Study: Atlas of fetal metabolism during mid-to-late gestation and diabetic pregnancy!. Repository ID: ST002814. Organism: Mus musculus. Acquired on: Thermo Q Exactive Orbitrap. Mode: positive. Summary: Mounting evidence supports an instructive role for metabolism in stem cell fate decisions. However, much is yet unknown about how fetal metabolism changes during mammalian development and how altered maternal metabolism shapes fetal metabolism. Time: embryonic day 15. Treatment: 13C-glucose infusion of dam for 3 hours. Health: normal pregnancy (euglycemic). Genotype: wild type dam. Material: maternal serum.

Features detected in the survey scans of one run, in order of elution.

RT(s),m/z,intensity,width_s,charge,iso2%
406,122.0268,2.7e5,27,-,-
406,212.1268,2.6e5,25,-,-
406,183.0960,2.2e5,15,-,-
406,287.1339,2.1e5,18,-,-
406,264.1067,2.0e5,21,1,-
406,308.0896,1.9e5,39,-,-
406,166.0696,1.8e5,12,-,-
406,116.0454,1.8e5,12,-,-
406,165.0663,1.7e5,15,-,-
406,338.0483,1.6e5,15,-,-
406,707.0724,1.6e5,15,-,-
406,261.1370,1.5e5,15,-,-
406,212.1045,1.4e5,22,-,-
406,228.1069,1.4e5,15,-,-
406,203.0144,1.4e5,18,-,-
406,340.0457,1.2e5,15,-,-
406,164.0288,1.2e5,12,-,-
406,229.1114,1.2e5,15,-,-
406,256.1643,1.1e5,44,-,-
406,186.0958,1.1e5,12,-,-
406,278.1084,1.0e5,12,-,-
406,169.0796,9.6e4,12,-,-
406,127.0387,8.8e4,12,-,-
406,197.0065,8.8e4,15,-,-
406,85.0288,8.6e4,17,-,-
406,248.1117,8.4e4,25,-,-
406,144.0650,8.4e4,21,-,-
406,284.9379,8.0e4,18,-,-
406,444.0547,7.8e4,12,-,-
406,336.0516,7.8e4,12,-,-
406,282.9401,7.4e4,18,-,-
406,146.0595,7.3e4,12,-,-
406,146.0524,7.2e4,12,-,-
406,293.0965,7.2e4,28,-,-
406,210.0964,6.3e4,12,-,-
406,79.2288,6.2e4,12,-,-
406,292.1015,6.2e4,12,-,-
406,440.9829,6.2e4,17,-,-
406,446.0517,6.2e4,15,-,-
406,228.1221,6.0e4,28,-,-
406,177.0429,6.0e4,12,-,-
406,350.1000,5.9e4,21,-,-
406,179.0399,5.8e4,12,-,-
406,246.0961,5.6e4,15,-,-
406,168.0956,5.1e4,30,-,-
406,383.2018,5.1e4,21,-,-
406,442.9812,5.1e4,15,-,-
406,185.1027,5.0e4,30,-,-
406,174.0325,4.8e4,40,-,-
406,212.0507,4.5e4,37,-,-
406,208.0880,4.1e4,12,-,-
406,270.1266,4.1e4,21,-,-
406,135.0841,3.8e4,12,-,-
406,186.1231,3.0e4,21,-,-
409,234.0962,2.6e5,21,1,-
409,310.1115,2.5e5,17,1,-
409,274.0886,2.5e5,17,-,-
409,302.1431,2.1e5,12,-,-
409,320.0726,1.8e5,15,-,-
409,307.0249,1.7e5,30,-,-
409,303.1376,1.7e5,12,-,-
409,235.0915,1.7e5,37,-,-
409,306.1471,1.6e5,24,-,-
409,213.0936,1.6e5,30,-,-
409,239.1227,1.4e5,9,-,-
409,120.0468,1.2e5,15,-,-
409,339.0755,1.2e5,15,-,-
409,404.1005,1.1e5,24,-,-
409,198.0423,1.1e5,12,-,-
409,179.0543,1.0e5,9,-,-
409,721.0519,9.8e4,12,-,-
409,240.1173,9.6e4,15,-,-
409,277.0985,9.4e4,15,-,-
409,275.0920,9.0e4,15,-,-
409,178.0703,8.7e4,24,-,-
409,208.0631,8.5e4,30,-,-
409,237.1062,7.6e4,24,-,-
409,280.1087,6.8e4,17,-,-
409,669.1769,6.5e4,25,-,-
409,216.0857,6.4e4,33,-,-
409,499.0546,5.9e4,12,-,-
409,174.0755,5.2e4,17,-,-
409,102.0661,5.0e4,15,-,-
409,151.0690,4.9e4,33,-,-
409,219.0965,4.6e4,31,-,-
409,188.0911,3.8e4,15,-,-
409,218.1014,3.7e4,21,-,-
409,233.0622,3.6e4,18,-,-
409,102.0914,3.0e4,147,-,-
409,168.0683,2.9e4,25,-,-
412,212.0596,2.7e5,37,-,-
412,212.0837,2.1e5,34,-,-
412,212.0858,2.0e5,28,-,-
412,332.0935,1.4e5,24,-,-
412,212.0099,1.1e5,37,-,-
412,176.0910,1.1e5,27,-,-
412,342.1491,1.0e5,15,-,-
412,392.1195,1.0e5,21,-,-
412,307.1088,1.0e5,18,-,-
412,330.0952,8.4e4,12,-,-
412,429.1692,8.2e4,15,-,-
412,245.0735,7.0e4,15,-,-
412,309.1171,6.9e4,27,-,-
412,135.0663,4.0e4,18,-,-
415,308.1131,1.4e5,21,-,-
415,358.1956,1.3e5,18,-,-
415,218.1490,9.0e4,15,-,-
415,177.0687,4.1e4,15,-,-
417,174.0866,2.3e5,27,-,-
417,212.1767,2.0e5,43,-,-
417,178.0581,1.7e5,15,-,-
417,294.1168,1.7e5,21,1,-
417,212.0633,1.4e5,27,-,-
417,367.1627,1.3e5,18,-,-
417,222.0566,7.7e4,21,-,-
417,407.0947,6.9e4,15,-,-
417,150.1272,5.8e4,15,-,-
417,735.2311,5.7e4,12,-,-
417,219.1329,5.7e4,18,-,-
417,263.0727,5.3e4,18,-,-
417,360.1484,3.5e4,15,-,-
421,494.1955,2.5e5,21,-,-
421,324.1482,1.7e5,24,-,-
421,82.0523,1.1e5,21,-,-
421,120.0575,1.1e5,21,-,-
421,493.2004,6.4e4,21,-,-
421,106.0862,6.0e4,33,-,-
421,392.1645,5.9e4,46,-,-
421,300.1369,5.4e4,12,-,-
421,321.1380,5.3e4,15,-,-
421,236.0720,5.2e4,27,-,-
421,396.1238,4.8e4,15,-,-
421,110.0588,4.3e4,12,-,-
421,311.1442,4.0e4,12,-,-
424,397.1198,2.6e5,18,-,-
424,244.0780,2.5e5,21,-,-
424,156.1016,2.1e5,22,-,-
424,156.0485,1.9e5,19,-,-
424,306.0601,1.9e5,15,-,-
424,156.0847,1.8e5,18,-,-
424,343.1517,1.6e5,22,-,-
424,156.0898,1.4e5,18,-,-
424,390.1035,1.3e5,15,-,-
424,487.1797,1.2e5,15,-,-
424,231.0967,1.2e5,33,-,-
424,156.0657,1.1e5,15,-,-
424,304.1487,1.1e5,18,-,-
424,386.1440,1.0e5,43,-,-
424,407.0732,9.3e4,15,-,-
424,394.1093,9.0e4,12,-,-
424,281.0285,8.8e4,13,-,-
424,207.0653,8.7e4,27,-,-
424,250.0981,8.3e4,18,-,-
424,491.1855,7.8e4,18,-,-
424,112.0868,6.1e4,27,-,-
424,313.0448,4.8e4,18,-,-
424,111.0552,4.3e4,22,-,-
424,231.1438,3.9e4,15,-,-
427,389.1340,2.1e5,15,-,-
427,156.0503,2.1e5,21,-,-
427,90.0639,1.4e5,19,-,-
427,208.0686,1.3e5,18,-,-
427,86.0603,1.2e5,24,-,-
427,225.0455,9.1e4,18,-,-
427,114.0548,8.2e4,19,-,-
427,386.1237,6.3e4,13,-,-
430,273.1271,2.7e5,15,-,-
430,314.1446,2.5e5,28,-,-
430,276.1371,2.1e5,12,-,-
430,90.0776,2.0e5,25,-,-
430,287.0885,1.1e5,19,-,-
430,90.0333,8.9e4,25,-,-
430,461.1749,7.5e4,15,-,-
430,233.1122,7.3e4,28,-,-
430,248.0937,5.4e4,12,-,-
430,93.0410,4.4e4,12,-,-
433,90.0460,1.9e5,15,-,-
433,343.1629,1.8e5,31,-,-
433,90.0321,1.6e5,19,-,-
433,458.1649,1.6e5,12,1,-
433,495.1071,1.3e5,15,-,-
433,464.1853,1.1e5,12,-,-
433,291.1170,9.9e4,24,-,-
433,468.1062,9.4e4,15,-,-
433,87.0789,9.0e4,25,-,-
433,91.0522,7.5e4,15,-,-
433,775.0712,7.3e4,18,-,-
433,163.9772,7.1e4,19,-,-
433,968.4730,5.0e4,36,-,-
436,108.0113,2.6e5,21,-,-
436,590.1104,1.8e5,12,-,-
436,263.1224,1.3e5,21,-,-
436,376.0492,1.3e5,15,-,-
436,501.0632,1.0e5,12,-,-
436,72.0556,9.7e4,18,-,-
436,273.0171,9.3e4,21,-,-
436,126.0066,6.4e4,22,-,-
436,125.9839,4.9e4,21,-,-
439,348.0687,1.8e5,24,-,-
439,515.1867,1.5e5,27,-,-
